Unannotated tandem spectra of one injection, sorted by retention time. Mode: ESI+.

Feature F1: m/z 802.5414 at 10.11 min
#mz, Height
87.0437, 16.7
200.1215, 5.9
233.1784, 5.5
798.9099, 5.9
799.2328, 10.5
799.5672, 9.0
800.5497, 34.0
800.8135, 6.7
800.8846, 42.1
802.5408, 100.0

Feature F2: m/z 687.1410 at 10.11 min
#mz, Height
117.0896, 9.9
190.9014, 17.0
371.2463, 9.7
409.2738, 9.5
667.4467, 14.2
683.9453, 16.8
684.8271, 11.4
685.1498, 10.1
685.4413, 100.0
687.1441, 67.2

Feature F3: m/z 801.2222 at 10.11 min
#mz, Height
87.0443, 32.7
226.9533, 29.5
258.1691, 34.7
261.1748, 21.1
337.1042, 24.7
670.4489, 21.1
798.9136, 28.7
799.2430, 25.9
799.5746, 23.5
801.2263, 100.0

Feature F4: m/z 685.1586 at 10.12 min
#mz, Height
81.0307, 79.5
117.0931, 80.8
118.1016, 57.5
302.2027, 68.5
337.1157, 61.7
367.1453, 100.0
389.2340, 68.5
679.4602, 56.2
683.4417, 87.7
685.1569, 54.8

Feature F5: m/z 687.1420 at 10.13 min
#mz, Height
117.0902, 16.6
175.1359, 11.0
215.1478, 12.6
247.8320, 6.6
274.2002, 7.2
337.0985, 9.3
343.2191, 9.9
666.7762, 6.3
685.4363, 100.0
687.1415, 63.7

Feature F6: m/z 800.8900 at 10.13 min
#mz, Height
87.0445, 19.0
117.0904, 31.0
200.1190, 25.7
233.1761, 18.3
337.1115, 35.6
718.6903, 21.1
765.4875, 19.7
797.5410, 18.7
799.2413, 18.7
800.8969, 100.0

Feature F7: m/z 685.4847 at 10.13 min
#mz, Height
101.0939, 43.3
175.1330, 100.0
233.1799, 48.5
252.1310, 62.9
337.1021, 47.4
360.7669, 50.5
365.1339, 58.8
366.1376, 61.9
563.3754, 45.4
683.5372, 49.5

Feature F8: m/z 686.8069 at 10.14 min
#mz, Height
87.0425, 11.9
175.1326, 7.9
186.1260, 10.6
233.1735, 8.7
331.2263, 7.7
371.2390, 8.3
679.4784, 7.5
683.4623, 8.5
684.4775, 10.4
686.8028, 100.0

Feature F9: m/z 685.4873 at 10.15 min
#mz, Height
81.0313, 27.4
87.0441, 27.4
115.0738, 30.6
117.0928, 46.1
186.1242, 29.2
215.1437, 24.7
244.1636, 26.5
305.8745, 26.9
313.2022, 25.1
685.4866, 100.0

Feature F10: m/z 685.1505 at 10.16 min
#mz, Height
81.0298, 85.9
87.0420, 63.2
117.0901, 100.0
175.1314, 92.5
247.8283, 55.7
273.1802, 51.0
286.8635, 61.3
337.1023, 67.9
365.1315, 59.5
366.1422, 69.8

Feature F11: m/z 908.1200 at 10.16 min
#mz, Height
337.0952, 16.1
365.1324, 16.9
371.2379, 14.3
884.6090, 19.7
885.1214, 18.0
904.6237, 15.2
905.1295, 17.4
905.6496, 20.6
906.1493, 13.5
908.1243, 100.0

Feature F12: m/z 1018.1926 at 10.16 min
#mz, Height
87.0447, 18.2
99.0793, 7.2
308.1116, 7.7
995.1805, 9.2
1013.7110, 7.7
1015.2166, 15.5
1015.3663, 8.7
1015.7119, 26.8
1016.2062, 21.0
1018.1882, 100.0

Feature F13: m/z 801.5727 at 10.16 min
#mz, Height
87.0439, 99.3
99.0802, 43.3
200.1068, 39.6
295.8604, 40.3
313.2054, 41.8
337.1056, 100.0
545.3800, 40.3
728.8373, 39.6
799.2241, 42.5
801.5672, 74.6

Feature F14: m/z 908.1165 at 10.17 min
#mz, Height
157.1233, 12.4
337.1052, 6.7
863.5745, 8.1
884.6265, 8.0
885.6184, 6.1
904.6471, 6.7
905.1431, 24.4
905.6400, 37.8
906.1482, 15.5
908.1209, 100.0

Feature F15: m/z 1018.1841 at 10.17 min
#mz, Height
87.0417, 5.2
233.1742, 5.8
365.1385, 5.0
677.0649, 5.6
737.5021, 5.1
994.6792, 11.2
1015.1974, 19.2
1015.7092, 20.1
1016.1887, 11.5
1018.1860, 100.0

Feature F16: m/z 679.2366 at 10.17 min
#mz, Height
117.0872, 4.5
337.0590, 3.4
337.1047, 55.0
338.1096, 18.0
365.1368, 100.0
366.1407, 34.1
367.1393, 4.0
677.4078, 22.9

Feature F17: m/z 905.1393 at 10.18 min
#mz, Height
337.1011, 22.6
856.0868, 20.3
885.1275, 25.2
885.6161, 20.0
901.5999, 93.6
902.1014, 85.2
902.6066, 100.0
903.1169, 73.5
903.6282, 42.3
905.1432, 70.0

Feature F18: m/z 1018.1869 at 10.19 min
#mz, Height
87.0442, 13.6
203.1344, 4.3
677.4727, 3.2
994.6747, 4.4
995.1768, 6.0
995.7025, 4.1
1015.2037, 21.0
1015.6962, 24.8
1016.2253, 18.1
1018.1873, 100.0

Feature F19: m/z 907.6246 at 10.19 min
#mz, Height
75.0235, 5.6
137.1082, 5.7
157.1236, 7.1
337.1060, 19.4
863.5590, 11.1
885.1097, 7.1
903.1014, 12.7
905.1331, 12.7
905.6329, 30.1
907.6202, 100.0

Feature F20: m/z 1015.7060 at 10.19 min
#mz, Height
87.0442, 25.6
117.0904, 20.3
175.1340, 17.9
200.1276, 33.3
932.1282, 17.2
994.6929, 36.5
995.1880, 27.0
1012.7365, 19.7
1013.2361, 22.8
1015.7041, 100.0

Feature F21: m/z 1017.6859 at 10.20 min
#mz, Height
87.0441, 6.8
175.1346, 5.3
341.1947, 3.6
994.6821, 4.4
995.1712, 5.0
996.2018, 3.8
1015.2047, 19.9
1015.3603, 3.6
1015.7135, 24.9
1017.6833, 100.0

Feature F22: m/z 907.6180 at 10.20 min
#mz, Height
157.1238, 11.0
872.5798, 7.7
885.1287, 12.4
885.6158, 7.9
903.1392, 10.4
903.6183, 15.9
904.1265, 8.6
905.1450, 16.4
905.6553, 22.2
907.6207, 100.0

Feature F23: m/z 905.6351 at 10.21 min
#mz, Height
587.5474, 11.3
884.6010, 10.9
885.1228, 17.3
885.6221, 13.7
901.6133, 45.1
902.1114, 100.0
902.6086, 45.5
903.1286, 42.9
903.6022, 25.2
903.6528, 23.3

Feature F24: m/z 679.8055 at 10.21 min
#mz, Height
87.0457, 3.9
337.1057, 49.9
338.1070, 9.2
365.1371, 100.0
366.1398, 27.0
677.4067, 11.8

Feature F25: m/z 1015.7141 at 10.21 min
#mz, Height
87.0442, 30.6
203.1279, 14.1
337.1101, 12.5
365.1398, 18.8
972.1927, 11.1
994.6769, 16.5
995.1750, 24.4
995.6978, 13.0
1013.7427, 11.1
1015.7025, 100.0

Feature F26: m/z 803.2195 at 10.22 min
#mz, Height
81.0322, 16.9
87.0433, 21.7
337.1023, 14.2
365.1335, 10.5
799.5704, 11.3
800.5568, 17.8
800.8871, 49.7
801.2332, 26.2
801.5526, 37.2
803.2173, 100.0

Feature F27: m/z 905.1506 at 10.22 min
#mz, Height
87.0439, 24.1
157.1191, 16.1
216.9160, 15.8
884.6115, 33.9
901.6076, 58.9
902.1045, 100.0
902.5385, 20.2
902.6118, 59.2
903.1321, 48.2
903.6429, 21.4

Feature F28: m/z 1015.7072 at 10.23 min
#mz, Height
87.0446, 38.7
371.2433, 14.2
994.6877, 14.0
995.1760, 30.9
995.6754, 10.5
1012.7330, 32.5
1013.2003, 11.1
1013.6307, 10.6
1013.7275, 17.6
1015.7133, 100.0

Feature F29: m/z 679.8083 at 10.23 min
#mz, Height
87.0452, 6.1
175.1376, 4.7
200.1214, 4.5
337.1060, 51.7
338.1073, 4.9
365.1361, 100.0
366.1419, 30.9
367.1408, 4.9
631.4089, 3.5
677.4053, 16.5

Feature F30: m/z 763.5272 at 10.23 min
#mz, Height
101.0705, 100.0
102.0769, 6.4
291.8630, 4.6
445.2251, 5.2
446.2510, 5.8
744.1521, 6.6
748.5441, 5.6
760.5252, 6.2
761.5267, 8.6
761.8596, 6.7

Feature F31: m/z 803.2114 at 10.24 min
#mz, Height
81.0315, 17.2
87.0438, 13.0
234.1805, 12.5
799.2404, 13.7
800.5582, 46.5
800.8790, 42.9
801.1546, 13.9
801.2102, 43.4
801.5583, 54.2
803.2205, 100.0

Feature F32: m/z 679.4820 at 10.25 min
#mz, Height
87.0455, 6.2
337.1059, 42.8
365.1362, 100.0
366.1402, 20.7
439.2104, 11.2
495.2644, 11.0
551.3303, 9.4
607.3956, 7.0
663.4576, 17.7
677.4120, 17.8

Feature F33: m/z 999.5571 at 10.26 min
#mz, Height
337.1057, 100.0
338.1096, 24.5
685.4376, 18.7
686.4387, 9.7

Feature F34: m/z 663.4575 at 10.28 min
#mz, Height
251.0504, 23.5
327.0784, 22.5
383.1418, 42.8
439.2040, 53.8
495.2675, 84.6
496.2725, 28.5
551.3314, 62.2
552.3370, 20.6
607.3939, 42.1
663.4586, 100.0

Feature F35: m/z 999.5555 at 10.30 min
#mz, Height
337.1064, 100.0
338.1110, 19.3
339.1094, 3.9
685.4397, 17.2
686.4435, 5.3

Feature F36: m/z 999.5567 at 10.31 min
#mz, Height
337.1060, 100.0
338.1101, 19.9
339.1105, 3.9
685.4403, 21.5
686.4460, 6.2

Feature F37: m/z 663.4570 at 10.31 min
#mz, Height
327.0793, 29.2
383.1429, 24.7
384.1408, 17.5
439.2091, 38.0
495.2666, 39.3
496.2701, 18.0
551.3364, 25.7
552.3364, 16.8
607.3932, 17.7
663.4588, 100.0

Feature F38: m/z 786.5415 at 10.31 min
#mz, Height
123.0927, 35.4
124.0869, 100.0
125.0702, 16.4
762.5123, 12.0
782.8786, 11.0
783.1850, 10.8
783.5360, 30.5
783.8755, 25.1
784.0467, 9.1
784.5490, 17.5

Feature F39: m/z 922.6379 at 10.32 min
#mz, Height
565.9661, 17.0
685.4278, 23.5
686.4340, 18.9
918.6668, 23.0
919.2939, 27.6
919.6520, 20.5
919.9772, 16.8
920.1833, 21.6
920.6503, 25.4
922.6378, 100.0

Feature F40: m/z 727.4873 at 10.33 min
#mz, Height
685.3661, 4.4
685.4392, 100.0
686.4442, 39.9
687.4481, 13.6
725.4905, 4.5
727.4819, 6.1

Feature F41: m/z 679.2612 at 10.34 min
#mz, Height
337.1065, 54.8
338.1097, 15.5
365.1369, 100.0
366.1411, 19.5
439.2086, 8.2
495.2704, 8.6
551.3325, 9.3
663.4573, 15.5
664.4662, 7.5
677.4106, 21.6

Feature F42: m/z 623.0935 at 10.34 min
#mz, Height
90.9816, 24.6
267.8470, 18.0
306.1856, 16.4
349.2635, 17.5
619.3751, 56.3
619.4518, 20.2
620.3751, 59.5
621.3810, 19.1
621.4291, 47.0
623.0910, 100.0

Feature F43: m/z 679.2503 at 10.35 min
#mz, Height
337.1045, 50.3
365.1361, 100.0
366.1429, 29.1
439.2055, 7.7
495.2707, 6.4
551.3323, 6.3
607.3872, 6.0
663.4603, 10.4
664.4584, 6.1
677.4092, 17.9

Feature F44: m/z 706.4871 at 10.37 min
#mz, Height
87.0471, 5.0
117.0907, 5.5
226.9552, 5.2
365.1369, 100.0
366.1417, 20.7
367.1418, 6.9
703.8133, 6.2
704.1491, 7.6
704.4604, 6.6
706.4880, 27.4

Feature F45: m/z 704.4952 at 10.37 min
#mz, Height
87.0445, 11.2
99.0811, 5.0
215.1433, 7.2
307.7215, 6.0
365.1351, 100.0
366.1426, 25.3
389.2763, 6.2
687.4857, 5.4
701.4909, 5.9
702.4918, 7.3

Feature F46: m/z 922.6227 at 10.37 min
#mz, Height
337.1066, 70.8
596.3842, 32.3
876.6119, 29.2
918.2825, 57.7
918.9376, 76.1
919.2970, 100.0
919.6288, 73.8
919.9633, 63.8
920.3135, 47.7
920.6785, 53.1

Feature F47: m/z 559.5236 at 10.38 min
#mz, Height
87.0429, 11.4
158.9598, 5.3
226.9527, 6.0
422.2981, 3.7
449.9675, 3.8
515.3206, 7.9
524.3300, 4.2
556.3615, 6.1
556.9902, 3.6
559.5175, 100.0

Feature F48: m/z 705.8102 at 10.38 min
#mz, Height
87.0421, 7.6
175.1326, 8.0
233.7689, 4.7
337.1016, 5.9
365.0629, 8.3
365.1364, 100.0
366.1379, 29.0
663.4651, 7.8
704.1503, 6.7
705.8065, 38.8

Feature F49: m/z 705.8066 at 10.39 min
#mz, Height
81.0316, 5.4
87.0427, 6.2
117.0933, 8.4
244.1687, 6.1
337.1068, 7.3
365.1373, 100.0
366.1378, 21.6
703.8171, 10.0
704.1522, 10.7
705.8055, 43.6

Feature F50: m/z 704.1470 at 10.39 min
#mz, Height
81.0301, 9.7
87.0422, 10.2
200.1241, 18.5
215.1500, 7.7
305.8719, 8.0
337.1067, 8.0
365.1373, 100.0
366.1398, 25.1
701.4767, 10.3
704.1498, 14.4

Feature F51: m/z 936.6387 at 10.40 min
#mz, Height
365.1313, 11.8
717.4829, 15.1
898.6353, 11.5
914.1415, 21.2
932.1633, 28.5
932.6445, 20.3
934.1710, 20.3
934.2903, 15.1
934.6711, 83.3
936.6352, 100.0

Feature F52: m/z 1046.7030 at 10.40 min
#mz, Height
117.0930, 8.1
337.1075, 9.8
561.3447, 6.7
814.5333, 6.2
873.5942, 9.1
1024.1958, 13.0
1024.7101, 7.4
1044.2148, 13.9
1044.7333, 8.7
1046.7017, 100.0

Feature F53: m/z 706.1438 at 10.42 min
#mz, Height
87.0441, 16.7
99.0815, 6.6
117.0889, 6.0
175.1353, 6.8
365.1363, 100.0
366.1336, 13.0
703.8145, 13.3
704.1577, 10.6
704.4803, 25.9
706.1454, 82.8

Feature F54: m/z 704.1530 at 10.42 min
#mz, Height
81.0325, 5.2
87.0435, 29.2
117.0887, 8.1
229.1364, 6.8
365.1360, 100.0
366.1384, 7.5
700.5040, 6.8
701.4630, 5.5
702.4911, 10.2
704.1487, 31.5

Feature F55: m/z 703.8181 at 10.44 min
#mz, Height
81.0315, 10.4
87.0433, 26.6
117.0901, 16.2
175.1326, 14.0
215.1507, 9.7
258.1763, 8.5
365.1365, 100.0
366.1454, 11.9
699.9818, 13.5
703.8227, 26.9

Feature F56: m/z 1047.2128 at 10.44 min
#mz, Height
87.0451, 19.6
175.0366, 4.3
226.1181, 3.2
938.3131, 3.8
1023.6932, 7.0
1024.1880, 8.7
1044.2261, 25.5
1044.7258, 22.1
1045.2296, 21.3
1047.2084, 100.0

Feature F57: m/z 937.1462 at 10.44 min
#mz, Height
157.1242, 12.8
337.0972, 7.4
507.0119, 5.7
915.6144, 5.7
932.6328, 7.7
933.1122, 5.9
934.1730, 21.7
934.6695, 30.8
935.1699, 21.6
937.1445, 100.0

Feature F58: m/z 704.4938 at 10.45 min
#mz, Height
81.0320, 7.6
87.0434, 18.9
200.1209, 7.2
229.1429, 8.8
286.8621, 7.5
287.1821, 7.3
337.1049, 7.7
365.1378, 100.0
366.1396, 10.7
702.4982, 9.8

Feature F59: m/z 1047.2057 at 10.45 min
#mz, Height
81.0307, 3.5
87.0445, 14.3
200.1215, 4.3
371.2562, 3.5
824.5721, 3.5
1024.1937, 5.2
1044.2310, 14.2
1044.7249, 20.4
1045.2294, 12.8
1047.2080, 100.0

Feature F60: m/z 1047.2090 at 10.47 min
#mz, Height
87.0443, 10.7
117.0930, 2.8
203.1299, 2.6
261.1708, 2.6
1023.7113, 8.5
1024.2192, 9.9
1044.2338, 22.7
1044.7299, 20.8
1045.2355, 19.1
1047.2091, 100.0

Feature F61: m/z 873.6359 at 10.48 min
#mz, Height
337.0979, 4.6
559.4321, 4.2
559.5191, 100.0
560.5240, 34.1
561.5367, 7.8
821.5440, 4.7
849.5590, 7.7
855.1284, 5.4
870.5730, 7.4
871.6248, 9.1

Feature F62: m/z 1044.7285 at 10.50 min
#mz, Height
87.0433, 73.1
203.1246, 29.1
943.1859, 16.0
1023.6888, 16.0
1024.1952, 36.7
1024.7037, 25.8
1041.7583, 26.5
1042.2472, 33.8
1042.7528, 19.6
1044.7319, 100.0

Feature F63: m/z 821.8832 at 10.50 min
#mz, Height
115.0764, 12.6
175.1336, 11.4
434.3079, 12.6
454.9775, 13.0
818.5840, 12.1
819.0963, 11.7
819.5758, 13.5
819.8993, 21.4
820.2307, 38.7
821.8888, 100.0

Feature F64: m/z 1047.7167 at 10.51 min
#mz, Height
87.0464, 13.8
995.1835, 5.6
1023.7115, 7.2
1024.1970, 7.3
1024.6997, 7.1
1044.2284, 28.5
1044.7277, 31.9
1045.2263, 18.1
1045.7471, 21.6
1047.7172, 100.0

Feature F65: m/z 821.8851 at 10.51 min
#mz, Height
87.0462, 20.5
117.0906, 18.9
337.1041, 16.7
559.5265, 15.3
632.9379, 12.6
811.3364, 15.1
819.9120, 27.4
820.1522, 17.0
820.2463, 39.7
821.8948, 100.0

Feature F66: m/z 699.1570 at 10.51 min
#mz, Height
81.0308, 34.1
87.0445, 100.0
203.1239, 34.5
273.1875, 41.7
313.2014, 19.1
559.3956, 19.1
559.5200, 36.5
559.5608, 25.4
560.5276, 51.6
661.4420, 18.7

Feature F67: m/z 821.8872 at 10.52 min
#mz, Height
200.1228, 14.8
772.2160, 14.1
802.2144, 15.0
818.9214, 13.4
819.2296, 16.9
819.3063, 18.4
819.5799, 20.5
819.8981, 36.9
820.2440, 57.6
821.8887, 100.0

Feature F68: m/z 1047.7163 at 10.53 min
#mz, Height
87.0452, 10.8
1023.7237, 5.8
1024.2024, 8.2
1025.2084, 5.6
1044.2283, 12.8
1044.6327, 6.7
1044.7153, 14.8
1045.2488, 16.8
1045.7301, 14.4
1047.7157, 100.0

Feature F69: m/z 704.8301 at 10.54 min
#mz, Height
87.0450, 37.8
117.0910, 25.0
175.1299, 7.8
186.1237, 13.0
200.1222, 12.1
203.1305, 7.6
365.1400, 100.0
366.1409, 9.8
447.2956, 8.1
702.4988, 13.0

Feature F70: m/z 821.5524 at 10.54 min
#mz, Height
81.0333, 19.9
87.0451, 60.9
287.1860, 21.1
337.1058, 21.8
603.3890, 14.8
818.5731, 15.8
819.5107, 14.2
819.8909, 42.6
819.9340, 20.8
821.5515, 100.0

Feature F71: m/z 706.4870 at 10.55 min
#mz, Height
87.0425, 7.4
117.0919, 11.5
186.1251, 7.8
365.1363, 65.4
366.1384, 17.7
703.8199, 7.5
704.1512, 11.8
704.4813, 11.7
704.9762, 6.4
706.4855, 100.0

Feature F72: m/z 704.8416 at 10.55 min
#mz, Height
81.0323, 8.2
87.0419, 8.7
117.0933, 14.4
157.0986, 10.1
186.1248, 10.4
316.2186, 7.1
365.1371, 100.0
366.1444, 19.1
702.4935, 6.9
704.8463, 9.6

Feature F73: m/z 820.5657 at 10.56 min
#mz, Height
87.0454, 23.0
99.0820, 16.9
157.1266, 20.1
337.1047, 20.5
353.9050, 14.9
537.3249, 15.3
806.2162, 17.2
816.5676, 15.3
818.5707, 31.8
820.5658, 100.0

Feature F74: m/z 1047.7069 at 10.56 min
#mz, Height
81.0301, 8.0
87.0443, 13.9
200.1188, 5.5
1023.6923, 5.6
1024.7059, 8.8
1044.2162, 16.1
1044.7291, 19.4
1045.2444, 17.9
1045.7441, 14.2
1047.7191, 100.0

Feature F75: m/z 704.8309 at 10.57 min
#mz, Height
81.0301, 9.4
87.0456, 13.2
117.0919, 12.7
175.1316, 8.4
233.1714, 9.5
267.1765, 11.2
337.1070, 10.0
365.1373, 100.0
366.1374, 24.9
704.8364, 12.9

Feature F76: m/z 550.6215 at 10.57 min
#mz, Height
163.0336, 60.4
216.9347, 100.0
226.9526, 97.6
279.1526, 90.7
298.3569, 93.0
337.1023, 90.7
343.2331, 74.4
366.8059, 60.4
382.9207, 79.1
548.0314, 74.4

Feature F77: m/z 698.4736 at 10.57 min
#mz, Height
81.0314, 72.4
87.0439, 92.6
117.0955, 46.3
337.1130, 100.0
554.3728, 54.5
559.5172, 90.3
695.2186, 67.9
695.7291, 48.5
695.9687, 91.1
696.4628, 62.7

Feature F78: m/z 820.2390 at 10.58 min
#mz, Height
87.0436, 100.0
337.1015, 40.0
506.9244, 33.0
685.4344, 28.6
816.0656, 48.7
816.5610, 78.4
817.0648, 36.2
818.2440, 63.2
818.5861, 80.0
820.2358, 97.3

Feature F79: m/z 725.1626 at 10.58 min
#mz, Height
337.1047, 6.6
685.3817, 12.3
685.4413, 100.0
686.4387, 19.0
706.4828, 9.1
710.4797, 7.3
721.5019, 9.7
722.5154, 10.1
723.5074, 16.3
725.1518, 21.0

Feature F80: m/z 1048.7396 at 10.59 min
#mz, Height
87.0447, 10.1
117.0889, 8.6
365.1335, 9.0
686.4688, 8.2
1023.7050, 12.5
1044.2434, 9.1
1045.2418, 13.1
1046.7046, 100.0
1047.2020, 95.1
1048.7260, 72.4

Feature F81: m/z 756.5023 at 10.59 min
#mz, Height
227.1229, 9.1
337.1078, 13.6
445.2336, 21.7
531.3293, 21.5
705.4824, 16.9
753.2918, 13.4
753.4933, 11.2
754.0251, 20.5
754.5177, 24.1
756.4933, 100.0

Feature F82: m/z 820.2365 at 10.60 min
#mz, Height
81.0332, 31.2
87.0437, 43.3
117.0908, 22.0
816.0593, 66.7
816.3887, 21.6
816.5616, 38.3
816.6119, 30.5
818.2449, 36.2
818.5760, 52.2
820.2380, 100.0

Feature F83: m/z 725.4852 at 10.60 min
#mz, Height
87.0443, 30.7
337.1022, 14.6
495.2673, 10.9
685.4341, 100.0
686.4366, 60.2
687.4430, 10.9
706.8181, 10.2
722.5036, 9.4
723.1869, 9.4
725.4926, 39.7

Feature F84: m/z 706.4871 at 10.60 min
#mz, Height
87.0433, 7.0
117.0902, 8.4
316.2137, 5.1
365.1358, 63.8
366.1366, 21.0
703.8181, 6.8
704.4933, 9.0
704.8206, 8.9
704.9716, 5.3
706.4855, 100.0

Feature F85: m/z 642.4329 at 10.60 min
#mz, Height
101.0695, 24.5
158.9669, 19.1
273.1873, 14.6
311.2995, 18.8
337.1002, 18.8
338.1029, 13.6
639.4197, 16.4
640.4047, 76.4
640.9116, 100.0
642.4324, 39.4

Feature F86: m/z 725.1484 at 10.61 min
#mz, Height
258.1609, 9.4
337.1018, 23.2
685.4349, 100.0
686.4351, 38.7
687.4586, 12.3
721.4908, 14.4
722.4833, 9.0
723.1639, 19.6
723.4980, 31.2
725.1498, 76.1

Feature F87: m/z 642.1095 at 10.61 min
#mz, Height
87.0435, 16.9
101.0661, 9.6
117.0935, 9.4
158.9676, 14.2
276.8367, 8.9
337.1051, 13.5
594.4249, 10.4
639.4120, 11.3
640.4084, 100.0
642.1041, 59.0

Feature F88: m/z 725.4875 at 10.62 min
#mz, Height
81.0317, 15.3
87.0434, 15.6
685.4349, 99.1
686.4361, 50.7
706.4844, 12.3
722.5217, 11.5
723.1635, 22.9
723.4949, 31.6
723.8373, 24.2
725.4933, 100.0

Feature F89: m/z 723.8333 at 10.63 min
#mz, Height
87.0439, 27.6
324.0043, 7.8
337.1115, 13.1
685.4374, 100.0
686.4379, 34.3
687.4319, 9.7
704.9666, 9.7
720.5516, 8.6
721.5036, 12.8
721.8386, 8.8

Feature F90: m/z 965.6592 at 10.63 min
#mz, Height
337.1009, 21.1
652.4778, 17.1
821.5529, 23.1
942.6666, 15.5
961.4919, 17.5
961.6727, 25.1
962.1831, 25.1
962.6619, 23.9
963.7023, 39.0
965.6721, 100.0

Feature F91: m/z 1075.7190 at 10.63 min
#mz, Height
200.1254, 10.9
411.2330, 12.8
527.0056, 10.9
962.0705, 12.4
1022.3602, 13.5
1025.3138, 12.0
1053.2260, 20.3
1073.2567, 36.8
1073.7263, 17.7
1075.7246, 100.0

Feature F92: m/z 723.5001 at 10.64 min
#mz, Height
81.0298, 15.1
87.0434, 29.4
200.1174, 18.0
337.1114, 12.0
685.4362, 100.0
686.4371, 43.1
721.4877, 12.0
721.5106, 12.6
721.8357, 15.4
723.4955, 68.0

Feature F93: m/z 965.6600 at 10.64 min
#mz, Height
115.0768, 26.5
233.1787, 25.0
337.1038, 31.0
922.6284, 22.5
942.6319, 28.0
961.1692, 38.5
961.6888, 37.5
963.1832, 29.0
963.6734, 40.0
965.6602, 100.0

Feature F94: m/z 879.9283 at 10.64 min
#mz, Height
203.1284, 24.5
337.1127, 25.7
475.2873, 18.0
481.2973, 16.7
802.5618, 18.4
821.5551, 18.0
877.8030, 18.4
877.9319, 27.9
878.2896, 24.0
879.9326, 100.0

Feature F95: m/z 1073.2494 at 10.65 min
#mz, Height
115.0765, 54.7
229.1427, 44.0
337.1006, 52.0
365.1296, 54.7
990.1650, 48.0
1053.7336, 88.0
1055.7354, 65.3
1066.1526, 45.4
1070.2197, 53.3
1073.2346, 100.0

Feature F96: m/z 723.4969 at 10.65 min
#mz, Height
81.0314, 13.3
87.0443, 57.2
257.1698, 12.8
287.1920, 20.8
296.2000, 12.0
663.4509, 15.5
685.4345, 100.0
686.4367, 52.1
721.4965, 36.3
723.4935, 51.7

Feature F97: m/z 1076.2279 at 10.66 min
#mz, Height
97.0640, 5.1
198.9628, 6.6
446.9731, 5.2
1003.1874, 4.8
1053.7366, 9.9
1067.7339, 5.0
1073.2505, 23.2
1073.7533, 28.9
1074.2545, 13.1
1076.2294, 100.0

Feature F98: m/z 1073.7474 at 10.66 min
#mz, Height
87.0429, 76.4
316.6911, 31.4
365.1335, 32.9
465.0236, 24.3
649.0628, 24.3
943.7641, 24.3
1024.2146, 30.7
1052.7098, 25.0
1070.7314, 41.4
1073.7498, 100.0

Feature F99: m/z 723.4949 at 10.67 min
#mz, Height
87.0443, 55.0
200.1230, 22.1
229.1410, 18.0
316.2117, 14.3
429.2737, 12.8
685.4344, 100.0
686.4409, 30.5
721.4938, 21.0
721.8433, 16.8
723.4968, 60.9

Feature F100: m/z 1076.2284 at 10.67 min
#mz, Height
87.0452, 20.9
175.1313, 5.8
498.8976, 5.8
1055.7031, 8.4
1073.1931, 8.2
1073.2637, 8.9
1073.6671, 6.3
1073.7474, 27.3
1074.2365, 10.1
1076.2288, 100.0

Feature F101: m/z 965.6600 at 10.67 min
#mz, Height
313.0320, 14.6
337.1028, 24.4
938.9973, 14.6
961.1597, 18.3
961.6232, 26.8
961.6819, 27.1
962.6786, 20.3
963.1870, 36.6
963.6847, 39.0
965.6508, 100.0

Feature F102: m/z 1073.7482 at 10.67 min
#mz, Height
87.0446, 65.1
255.1530, 30.3
318.0391, 26.3
1052.7318, 26.8
1053.1750, 19.7
1053.7507, 29.3
1069.7567, 22.7
1071.7423, 21.2
1071.8507, 20.2
1073.7460, 100.0

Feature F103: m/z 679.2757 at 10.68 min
#mz, Height
226.9552, 3.9
337.1045, 48.3
338.1076, 13.3
365.1355, 100.0
366.1421, 35.9
367.1396, 3.8
607.3945, 3.0
631.4040, 4.6
677.4070, 20.3

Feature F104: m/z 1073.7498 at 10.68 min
#mz, Height
87.0434, 50.8
113.9587, 27.6
319.2117, 20.4
907.8986, 23.2
1052.6945, 22.1
1053.6758, 27.6
1071.2645, 27.6
1071.8062, 19.9
1072.1241, 21.6
1073.7500, 100.0

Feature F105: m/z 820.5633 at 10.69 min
#mz, Height
200.1245, 25.3
229.1406, 25.8
337.1033, 28.0
429.2885, 34.7
685.4393, 24.0
802.5292, 28.0
816.5502, 26.2
817.0660, 31.6
818.5878, 36.9
820.5616, 100.0

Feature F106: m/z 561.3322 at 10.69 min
#mz, Height
559.3818, 20.7
559.5165, 100.0
561.3271, 18.5

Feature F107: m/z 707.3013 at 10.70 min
#mz, Height
247.8322, 4.3
337.1001, 10.5
365.1360, 100.0
366.1365, 28.2
704.1501, 5.9
704.4657, 10.1
704.8293, 5.7
704.9620, 4.7
705.1522, 4.2
705.4656, 21.5

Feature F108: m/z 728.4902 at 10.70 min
#mz, Height
685.4321, 27.0
686.4426, 17.2
724.8167, 40.5
725.0097, 5.2
725.1455, 100.0
725.4867, 78.5
725.8224, 62.5
726.1567, 31.9
726.5018, 10.3
728.4858, 11.5

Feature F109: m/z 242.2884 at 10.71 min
#mz, Height
85.0991, 76.3
100.1187, 86.8
106.9467, 52.6
168.9165, 60.5
172.9803, 100.0
174.9355, 73.7
177.1356, 42.1
187.0923, 52.6

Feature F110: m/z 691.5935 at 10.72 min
#mz, Height
327.2509, 16.2
336.9392, 13.1
337.0955, 20.9
381.1109, 14.1
687.4470, 20.3
688.4427, 16.9
688.5189, 17.2
689.4479, 86.5
689.5294, 15.9
691.6002, 100.0

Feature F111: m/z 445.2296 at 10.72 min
#mz, Height
170.0890, 4.0
179.0672, 7.8
252.9620, 3.8
315.0915, 4.7
333.1159, 6.2
399.2279, 8.2
425.9537, 4.3
443.2766, 5.0
443.3360, 28.6
445.2341, 100.0

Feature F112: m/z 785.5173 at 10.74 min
#mz, Height
226.9530, 16.4
337.1097, 21.9
365.1365, 16.7
445.2468, 17.9
782.8514, 29.1
783.1939, 44.5
783.5129, 26.6
783.5616, 19.2
783.8962, 24.9
785.5104, 100.0

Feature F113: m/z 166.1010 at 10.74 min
#mz, Height
84.0430, 6.7
122.1094, 6.9
123.8411, 4.1
124.0615, 15.2
124.0877, 100.0
125.0781, 8.2
148.0882, 3.6
166.0975, 94.9

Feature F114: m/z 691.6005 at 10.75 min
#mz, Height
87.0447, 15.2
162.9992, 14.9
216.9225, 22.4
321.2424, 46.9
447.2702, 11.9
661.9864, 11.9
675.8295, 19.1
689.4504, 84.8
689.5370, 11.2
691.6035, 100.0

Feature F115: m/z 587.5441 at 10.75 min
#mz, Height
82.0740, 4.4
90.9774, 5.3
101.0737, 5.5
157.1198, 3.6
206.1395, 3.6
242.2908, 3.9
247.0973, 3.9
436.5345, 3.7
584.3842, 5.3
587.5480, 100.0

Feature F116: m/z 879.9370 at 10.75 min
#mz, Height
99.0801, 21.0
200.1183, 30.2
821.5488, 17.9
821.8682, 18.2
843.5360, 20.2
877.6256, 22.6
877.9624, 46.4
878.1234, 26.6
878.2778, 59.9
879.9307, 100.0

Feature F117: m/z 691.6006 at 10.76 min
#mz, Height
101.0668, 11.6
118.9708, 11.3
314.7004, 9.8
321.2359, 37.1
679.0118, 11.0
679.4407, 15.4
687.4594, 14.8
688.3395, 10.1
689.4453, 60.0
691.6044, 100.0

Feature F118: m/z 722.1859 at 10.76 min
#mz, Height
81.0303, 13.5
87.0434, 100.0
200.1230, 26.3
203.1232, 14.1
229.1453, 19.2
337.1041, 20.0
389.2577, 15.8
685.4371, 26.4
709.4758, 18.6
719.4970, 20.5

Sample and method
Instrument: maXis
Run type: blank
Dataset: Danone fermentation study
Tags: fecal, fermentation, fermented foods
